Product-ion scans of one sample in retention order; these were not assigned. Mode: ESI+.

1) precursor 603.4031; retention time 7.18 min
dominant:
537.3949; 603.4094
intermediate:
129.9873; 164.9263; 184.8941; 195.0080; 251.7899; 303.6891; 405.2116; 449.7032; 459.9538; 478.3127; 506.3746; 515.3535; 537.2366; 537.5134; 538.4001; 542.4806; 598.2914; 601.4258; 601.4990; 601.8016

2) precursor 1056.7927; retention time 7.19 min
dominant:
537.3956; 538.4001; 539.3976
intermediate:
540.3954
minor:
173.8702; 369.2157; 370.2204; 385.1928; 399.1527; 428.1515; 497.1462; 536.3927; 536.6601; 537.1683; 537.5494; 538.0534; 538.2286; 538.2339; 538.4750; 540.8925; 541.3979; 541.4534

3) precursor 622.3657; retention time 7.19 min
dominant:
242.9585; 537.3959; 580.3387
intermediate:
108.9206; 222.9724; 224.9412; 226.9546; 236.1672; 244.9647; 249.0122; 259.1253; 275.0750; 292.0654; 367.2280; 390.1028; 410.1706; 471.7582; 541.3732; 578.3643; 579.3241; 619.4084; 620.6318

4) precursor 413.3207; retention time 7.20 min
dominant:
413.3214
intermediate:
96.0461; 139.9962; 140.9562; 155.1210; 159.9723; 161.7975; 171.0683; 203.1815; 220.9739; 243.1273; 274.0562; 275.1148; 282.7968; 298.1446; 298.2855; 310.0626; 310.3185; 341.0815; 369.1568; 376.1338; 379.7671

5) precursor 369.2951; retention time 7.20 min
dominant:
116.9677; 149.0854; 153.1738; 168.9818; 197.0607; 283.2756; 309.1555; 310.3430; 311.1780; 324.3470; 365.7194
intermediate:
316.1870

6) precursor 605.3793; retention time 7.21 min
dominant:
101.0603; 129.9873; 133.0825; 201.1186; 321.1183; 327.3072; 337.1306; 345.1570; 490.0276; 537.3919; 538.3978; 549.3120; 558.4316; 603.4095
intermediate:
180.9427; 252.0681; 395.2578; 449.2731; 516.9409; 539.3803; 540.3691; 601.4749

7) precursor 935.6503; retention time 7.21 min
dominant:
421.2585; 423.2715; 537.3965
intermediate:
129.9828; 171.0683; 184.8915; 249.1097; 265.8582; 307.0873; 308.9106; 322.3607; 356.0405; 361.2337; 369.3098; 373.9292; 381.8255; 421.3085; 422.3156; 446.9012; 597.2358; 735.3320; 895.5152

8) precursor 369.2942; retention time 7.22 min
dominant:
107.0902; 131.0880; 139.9798; 150.1054; 159.9673; 185.0134; 228.9833; 241.0836; 250.9068; 261.1448; 272.0896; 281.1794; 352.1570
intermediate:
356.9520

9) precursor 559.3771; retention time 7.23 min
dominant:
184.8889; 191.1107; 217.9196; 225.7810; 233.2282; 264.2642; 281.2893; 293.8849; 294.1785; 354.8513; 402.2368; 556.5240; 559.3806
intermediate:
146.9088; 218.0577; 260.8297; 337.1455; 340.2112; 394.0086; 514.1800; 549.6808; 555.8294

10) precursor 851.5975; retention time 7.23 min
dominant:
537.3955; 538.4036
intermediate:
117.1034; 143.0184; 272.9011; 277.1026; 333.2901; 335.2214; 335.2551; 336.1157; 340.3947; 341.9351; 391.3740; 440.0112; 449.5223; 480.3089; 509.2995; 539.4070; 557.9006; 563.3813; 809.0169; 849.0302

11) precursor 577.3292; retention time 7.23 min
dominant:
185.1244; 222.2332; 237.7729; 240.9570; 242.9630; 315.2784; 411.1471; 515.3495
intermediate:
122.9312; 149.1000; 159.0800; 222.9667; 241.9713; 274.0893; 282.2709; 306.8888; 323.7918; 325.9046; 409.1157; 423.3718; 480.1519; 575.3630

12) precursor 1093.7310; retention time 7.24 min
dominant:
240.9583; 242.9502; 409.1474; 411.1498; 413.1350; 537.4089; 577.3383; 578.3490; 579.3314; 580.3266
intermediate:
197.9811; 222.9429; 226.9548; 336.1449; 337.1747; 350.9591; 413.8797; 464.5415; 473.2297; 544.8759; 577.4368; 581.3247

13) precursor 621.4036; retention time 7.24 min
dominant:
117.9967; 129.9897; 133.0849; 193.9163; 220.9906; 239.7627; 240.9626; 242.9576; 409.1506; 411.1536; 461.2657; 537.3940; 539.3984; 577.3380; 579.3394; 621.4129
intermediate:
109.1036; 134.9998; 223.0020; 332.1756; 409.0110; 578.3544

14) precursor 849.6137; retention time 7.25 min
dominant:
537.3926; 538.4014
intermediate:
143.0146; 145.0066; 220.9471; 226.9575; 228.2126; 265.2061; 312.6858; 337.1045; 338.1031; 339.2422; 369.3018; 399.8727; 461.2992; 503.5122; 533.7684; 537.4950; 539.3829; 539.4124; 541.4009; 808.0615

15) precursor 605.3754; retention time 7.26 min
dominant:
537.3931; 538.3943; 603.4075
intermediate:
107.8472; 123.0921; 146.9423; 201.1071; 220.1284; 235.1624; 239.0879; 275.1113; 307.1254; 317.2706; 378.2053; 409.2560; 443.4154; 523.5455; 536.3604; 537.4672; 539.4047; 541.2157; 603.3062

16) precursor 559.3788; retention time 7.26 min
dominant:
115.0767; 289.1644; 289.1949; 335.2072; 378.1240; 483.4933; 557.4345; 559.3768
intermediate:
133.0572; 212.1552; 231.7894; 331.7255; 351.8727; 357.1489; 363.0293; 367.3575; 378.1627; 456.3411; 511.1779; 513.3807; 531.4030; 543.3384

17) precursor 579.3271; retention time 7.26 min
dominant:
129.9895; 168.9377; 184.8886; 186.9449; 190.9398; 223.1358; 223.9512; 224.9023; 232.1137; 240.9561; 242.9558; 326.3031; 364.8860; 409.1327; 411.1429; 420.3992; 548.3184; 551.2584; 576.3174; 576.3986; 577.3619; 577.4551

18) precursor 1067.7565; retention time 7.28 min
dominant:
538.3986; 539.4064; 553.2579; 553.3701
intermediate:
123.9436; 204.8755; 250.8620; 265.3097; 311.0090; 423.2070; 515.8862; 537.4001; 543.3797; 549.0545; 551.3931; 551.4097; 552.0667; 553.0164; 554.3707; 555.3753; 556.3849; 628.1008

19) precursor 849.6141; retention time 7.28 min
dominant:
153.1588; 158.9684; 303.3108; 335.2216; 338.3408; 371.1512; 537.3969; 538.4058; 539.3912; 780.5743; 805.8029
intermediate:
143.0169; 178.0917; 184.8939; 218.9251; 226.8644; 334.2106; 336.1916; 427.8628; 453.8569; 459.8466; 471.2218

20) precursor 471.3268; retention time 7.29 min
dominant:
99.0039; 139.0016; 158.9642; 227.1283; 368.3612; 402.0363; 422.9205; 425.3224

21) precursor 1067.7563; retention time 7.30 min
dominant:
454.8758; 537.3953; 551.4122; 553.2559; 553.3671; 554.2418; 554.3756; 555.2824
intermediate:
226.9577; 296.7749; 303.9737; 333.1627; 338.6818; 375.9601; 400.9402; 419.2047; 486.8033; 531.1877; 550.3385; 571.2642; 794.2974; 891.6954

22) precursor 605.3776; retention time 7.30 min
dominant:
361.1397; 520.3719; 537.3950; 538.3941; 603.4296
intermediate:
128.9478; 181.1381; 243.1179; 293.1482; 301.0728; 321.2003; 337.1306; 343.3458; 403.9147; 463.2122; 503.1776; 514.3466; 566.3277; 602.4612; 602.9645; 603.3962; 603.8591

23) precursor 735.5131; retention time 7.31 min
dominant:
135.0051; 142.0429; 213.0056; 218.1134; 222.1085; 226.9457; 233.1642; 302.9370; 310.8340; 372.1761; 394.8304; 395.6851; 412.8152; 461.1926; 537.1907; 556.4203; 569.3060; 572.7160; 593.3849; 598.3354; 645.2309; 702.9422

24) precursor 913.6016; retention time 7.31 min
dominant:
399.2104
intermediate:
143.0147; 206.8977; 236.8621; 236.9571; 265.9620; 326.2674; 332.7922; 341.1844; 357.1454; 397.3100; 400.2184; 401.2159; 402.2405; 402.3283; 404.3108; 437.8717; 537.3979; 538.4600; 845.5303; 911.4998; 911.6079

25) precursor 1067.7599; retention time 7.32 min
dominant:
537.3975; 538.4017; 551.4159; 553.2671; 553.3692; 554.2645; 554.3727
intermediate:
197.9865; 300.2409; 328.9041; 332.0990; 419.1866; 485.7498; 539.3976; 550.7073; 553.4247; 553.5991; 555.2550; 555.3585; 556.2746; 556.4952; 786.7484

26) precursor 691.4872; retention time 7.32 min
dominant:
311.2926; 605.4319; 691.4883
intermediate:
158.9693; 173.0838; 185.8886; 270.9971; 285.8371; 332.8212; 379.9724; 381.2616; 503.3694; 537.3058; 537.3983; 537.4129; 539.4116; 552.4180; 571.4258; 606.4293; 615.4662; 646.4598; 689.5062

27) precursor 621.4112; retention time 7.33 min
dominant:
158.9769; 170.9355; 182.9426; 186.9489; 191.0746; 222.9486; 224.9531; 235.0216; 240.9582; 241.9669; 242.9629; 255.0661; 409.1373; 411.1257; 411.1515; 553.2463; 554.3704; 577.3409; 579.3361; 584.3575; 584.8681; 619.4589

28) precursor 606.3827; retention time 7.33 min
dominant:
537.3918; 538.3982; 603.4192; 603.4551
intermediate:
155.0837; 166.9825; 186.9566; 237.1838; 247.8452; 283.2591; 287.0598; 326.2025; 337.1341; 354.3036; 483.3621; 522.3849; 538.7831; 539.3929; 543.3598; 569.3818; 604.3090; 604.4500

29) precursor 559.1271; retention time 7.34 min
dominant:
107.9713; 133.9655; 142.9408; 184.8898; 199.0969; 242.1629; 259.0451; 297.9072; 300.0684; 308.8689; 319.1487; 325.0065; 380.0154; 422.2334; 453.4037; 464.3520; 465.2789; 473.0774; 493.3193; 493.7482; 539.3652; 542.3970

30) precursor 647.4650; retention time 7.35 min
dominant:
647.4700
intermediate:
123.0502; 164.9262; 211.0926; 226.9506; 267.1251; 308.8509; 309.9852; 319.3129; 378.8481; 388.2455; 393.2854; 425.1996; 538.3995; 545.1863; 561.3685; 561.3829; 603.3795; 609.3242; 611.2615; 645.4327; 645.4731

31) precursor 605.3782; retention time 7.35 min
dominant:
135.0874; 213.8079; 266.1112; 267.2455; 273.1177; 325.2003; 331.1095; 342.7778; 385.1771; 487.3388; 515.2132; 521.3754; 536.7568; 537.3970; 538.3975; 544.3734; 561.3320; 603.2932; 603.4482; 603.5359
intermediate:
219.1167; 464.3520

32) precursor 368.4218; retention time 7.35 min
dominant:
142.9337; 146.9616; 177.9670; 181.0710; 206.0853; 216.1307; 301.1519; 310.2761; 324.3203; 331.1167; 352.3880
intermediate:
138.9665

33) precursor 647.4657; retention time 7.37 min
dominant:
647.4689
intermediate:
184.8915; 208.1651; 226.9577; 255.1489; 304.9601; 343.1320; 361.1625; 362.7676; 363.3065; 403.1512; 512.2050; 538.1454; 538.3955; 560.1544; 561.3986; 565.1917; 567.4368; 606.3856; 606.4249; 635.2951; 645.4384

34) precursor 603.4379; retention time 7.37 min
dominant:
537.3982; 603.4438
intermediate:
193.8192; 194.0742; 228.1707; 229.1428; 234.9577; 256.1259; 292.1578; 363.9517; 387.7833; 483.3668; 486.2855; 508.3385; 517.3724; 538.4006; 538.4174; 542.3466; 547.5921; 569.8668; 574.0649; 589.8705

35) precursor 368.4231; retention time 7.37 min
dominant:
230.2196; 368.4230
intermediate:
199.0410; 202.8667; 268.2717; 268.9763; 282.0246; 284.0399; 319.1989; 352.3921; 366.2372
minor:
159.0899

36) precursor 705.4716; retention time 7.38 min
dominant:
159.1276; 165.0747; 357.1568; 367.1825; 534.0632; 685.8036; 703.5087; 705.4703
intermediate:
107.9673; 125.8367; 184.8834; 291.2363; 346.7805; 371.1518; 373.1445; 387.1761; 511.2685; 538.4139; 554.2864; 569.8335; 645.4182; 648.3795

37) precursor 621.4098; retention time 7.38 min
dominant:
133.9427; 153.1615; 224.9503; 233.0063; 240.9595; 242.9575; 310.3851; 311.2869; 353.8283; 396.1565; 474.0785; 537.3928; 537.4399; 562.8709; 577.3395; 579.3353; 610.0964; 619.4102; 621.4106
intermediate:
212.1177; 243.1056; 455.1052

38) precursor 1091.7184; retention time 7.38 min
dominant:
409.1519; 577.3281; 578.3387; 579.3345
intermediate:
107.9652; 207.7661; 240.1511; 240.9104; 240.9584; 264.1735; 268.9665; 373.0522; 399.1808; 403.4670; 411.1528; 527.8725; 531.4218; 538.3959; 575.3150; 581.4069; 647.1942; 728.8430

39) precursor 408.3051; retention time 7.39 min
dominant:
150.0884; 163.9974; 164.0994; 176.1030; 178.1293; 204.0962; 221.1812; 250.1739; 278.2070; 280.1924; 280.7890; 286.2616
intermediate:
177.9939; 184.8889; 222.1828; 228.2730

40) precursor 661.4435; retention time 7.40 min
dominant:
661.4470
intermediate:
146.9353; 158.8893; 160.9329; 223.1510; 252.8747; 267.0865; 270.9516; 317.2108; 321.8536; 322.8112; 350.7876; 434.9782; 439.2100; 471.3482; 483.8529; 485.3206; 505.3143; 526.0721; 537.3895; 575.3296; 615.4443

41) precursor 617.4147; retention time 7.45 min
dominant:
158.9796; 168.9399; 170.9436; 173.0710; 178.1214; 178.1692; 186.9569; 192.9282; 222.9549; 227.1949; 240.9651; 245.0212; 310.3188; 330.7413; 331.1463; 409.1471; 516.8328; 550.6848; 577.3384; 579.3277; 615.3585; 615.4538

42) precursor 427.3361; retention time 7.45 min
dominant:
107.0882; 201.0623; 216.9864; 299.0562; 301.0731; 311.2946; 338.8177; 365.2936; 372.2303; 408.8985; 425.7012; 427.3358
intermediate:
209.0679; 279.0176; 301.1456; 362.1053; 367.2247; 368.2018

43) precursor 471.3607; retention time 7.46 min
dominant:
471.3669
intermediate:
149.8569; 158.9646; 159.0625; 162.9084; 172.1140; 186.0898; 196.0369; 217.1066; 249.9683; 250.0721; 257.1081; 261.0774; 276.3247; 279.1673; 315.3492; 317.7713; 384.1902; 414.7672; 426.6504; 433.3943; 463.9200

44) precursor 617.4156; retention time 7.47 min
dominant:
102.9136; 160.9860; 168.9391; 174.1409; 178.9432; 184.8971; 184.9756; 186.8970; 202.9605; 241.9621; 242.9582; 255.1714; 301.2110; 309.3589; 310.8590; 325.7899; 409.1528; 445.2623; 573.4935; 577.3245; 579.3613; 595.6957

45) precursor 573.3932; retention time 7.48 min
dominant:
573.3923
intermediate:
185.1597; 194.9766; 220.0964; 240.9601; 252.8717; 278.1839; 282.9444; 284.2616; 291.8925; 302.2139; 344.9709; 376.2346; 438.3097; 461.2830; 515.3046; 528.3986; 542.3193; 544.1888; 560.1409; 570.3473; 571.6313

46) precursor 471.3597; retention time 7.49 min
dominant:
172.1161; 256.0079; 452.0615; 471.3647
intermediate:
116.0488; 125.1366; 207.8779; 259.1254; 275.1346; 285.1545; 325.7319; 404.1987; 429.2931; 464.7684; 466.5464; 469.3579; 469.3924

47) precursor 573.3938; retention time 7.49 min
dominant:
573.3974
intermediate:
101.0603; 128.9614; 168.9352; 240.9536; 252.8776; 283.2654; 284.8017; 305.0885; 315.1862; 343.6814; 363.1546; 372.1454; 409.1475; 409.1757; 439.3514; 447.2672; 527.4149; 570.3905; 570.5413; 571.4164; 571.8589

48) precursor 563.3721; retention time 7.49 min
dominant:
120.9881; 171.0527; 184.8937; 194.0908; 199.1223; 224.9412; 226.9512; 281.3192; 289.1578; 333.1372; 346.7952; 353.3266; 357.1341; 381.8448; 391.0351; 453.2726; 497.3283; 497.6746; 516.2892; 535.9366; 561.3961
intermediate:
223.2519

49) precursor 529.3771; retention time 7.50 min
dominant:
165.9734; 193.0220; 527.5289; 529.3730
intermediate:
124.1167; 143.0195; 160.0729; 187.0709; 252.8871; 378.8173; 412.1684; 414.3329; 416.0403; 453.3319; 482.3826; 484.3648; 485.3903; 526.2771; 527.7894
minor:
523.1633

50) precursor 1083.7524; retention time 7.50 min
dominant:
217.0183; 219.0608; 226.9512; 366.3590; 369.2079; 386.1701; 457.2049; 474.8499; 537.3959; 538.3995; 539.4014; 569.3579; 812.0363
intermediate:
226.9216; 285.8102; 362.9271; 369.9142; 371.1670; 760.4827; 809.6899; 814.1417; 921.9789

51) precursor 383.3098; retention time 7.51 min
dominant:
383.3086
intermediate:
97.1001; 125.0941; 134.8977; 145.1000; 148.9952; 181.1647; 184.8895; 200.8700; 297.2890; 324.3321; 369.1638; 371.2585; 381.3817
minor:
192.9415

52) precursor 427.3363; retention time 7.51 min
dominant:
161.0058; 311.2948; 427.3365
intermediate:
161.0310; 177.0309; 191.9117; 202.8777; 270.0737; 292.0107; 293.0592; 310.2654; 311.1459; 342.1411; 360.7800; 425.2855

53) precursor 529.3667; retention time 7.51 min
dominant:
526.3513; 529.3696
intermediate:
123.1163; 140.1396; 141.9407; 143.0217; 303.1202; 329.2215; 334.3585; 342.2804; 343.3011; 443.7337; 482.3776; 501.0941; 526.3084; 527.0986; 527.3956

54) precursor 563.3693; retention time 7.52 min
dominant:
102.0892; 197.1163; 260.2348; 282.2744; 283.2584; 283.9220; 346.7873; 347.7702; 357.1562; 409.1107; 436.9595; 474.3377; 530.7742; 561.3997; 561.7892; 563.3770
intermediate:
109.0992; 184.8885; 423.4282; 543.4540

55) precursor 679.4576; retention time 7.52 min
dominant:
129.9985; 161.0563; 177.1077; 181.0575; 189.0522; 253.0767; 265.2254; 371.1491; 462.3596; 537.3915; 677.4864; 679.4589
intermediate:
252.8804; 348.2046; 370.8598; 404.7506; 538.3926; 539.3884; 616.4189; 637.2117; 648.8498; 677.4005

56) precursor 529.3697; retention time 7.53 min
dominant:
529.3676
intermediate:
123.1141; 128.9476; 140.1490; 143.0192; 161.0284; 184.8954; 203.9790; 219.1429; 226.9452; 294.1162; 311.2968; 354.8615; 380.8647; 385.1883; 406.1450; 444.1822; 463.1599; 482.3765; 483.4007; 485.2623; 527.4502

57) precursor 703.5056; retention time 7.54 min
dominant:
368.1395; 538.3850; 591.3815; 703.5106
intermediate:
153.0528; 158.9641; 173.1176; 192.2095; 226.9659; 227.9568; 269.8675; 315.1291; 344.8625; 365.1327; 365.9279; 367.1426; 508.7502; 593.3837; 614.3554; 622.7548; 625.7832; 689.7062

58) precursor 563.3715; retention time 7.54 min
dominant:
561.4257; 563.3713
intermediate:
184.8315; 184.8938; 185.8970; 202.1356; 202.9088; 281.2954; 282.2776; 289.2148; 298.3467; 310.8895; 312.3687; 329.1274; 346.8464; 353.1465; 353.2849; 556.8231; 560.4358; 561.1475; 561.2371; 561.3854

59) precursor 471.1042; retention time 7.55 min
dominant:
116.0479; 116.0801; 133.0685; 172.1187; 192.0716; 197.1106; 201.0025; 214.0143; 222.2148; 302.0434; 362.9378; 367.1816; 370.2083; 371.1586; 396.8293; 455.3122; 468.3788; 469.2406
intermediate:
269.1585

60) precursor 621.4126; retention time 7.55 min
dominant:
116.0694; 133.0914; 168.9349; 170.9401; 171.9751; 173.0154; 205.1404; 221.0563; 221.1747; 240.9593; 241.9706; 242.9558; 273.1733; 295.0043; 371.1774; 397.2815; 411.1588; 468.2883; 534.1724; 579.3019; 618.4186; 621.4065

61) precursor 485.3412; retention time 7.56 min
dominant:
158.9717; 372.1986; 483.8080; 485.3471
intermediate:
186.0811; 197.0799; 219.0193; 260.7326; 321.1320; 361.1467; 415.1835; 421.2440; 440.5363; 446.4124; 483.3199; 483.3615
minor:
479.9458

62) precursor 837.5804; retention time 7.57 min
dominant:
837.5881
intermediate:
158.9666; 173.0757; 184.8938; 226.9515; 283.2583; 295.0933; 315.9600; 336.7756; 343.1388; 360.8555; 394.9168; 410.8677; 429.1276; 465.2227; 482.7710; 537.3783; 570.3694; 749.4352; 756.4419; 796.3673; 832.0869

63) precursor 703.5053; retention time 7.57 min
dominant:
117.0665; 158.9616; 192.0771; 223.7425; 226.9568; 252.8772; 309.9924; 337.1410; 339.2932; 346.7835; 383.1716; 460.1240; 463.2672; 480.2717; 482.2639; 517.3563; 537.3835; 538.4314; 546.9997; 589.2847; 591.3910; 603.4279

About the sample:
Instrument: maXis
Method: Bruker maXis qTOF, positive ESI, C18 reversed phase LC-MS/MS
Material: natural product library compound MLS001160036
Run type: standard
Study: NIH Natural Products Library
Accession: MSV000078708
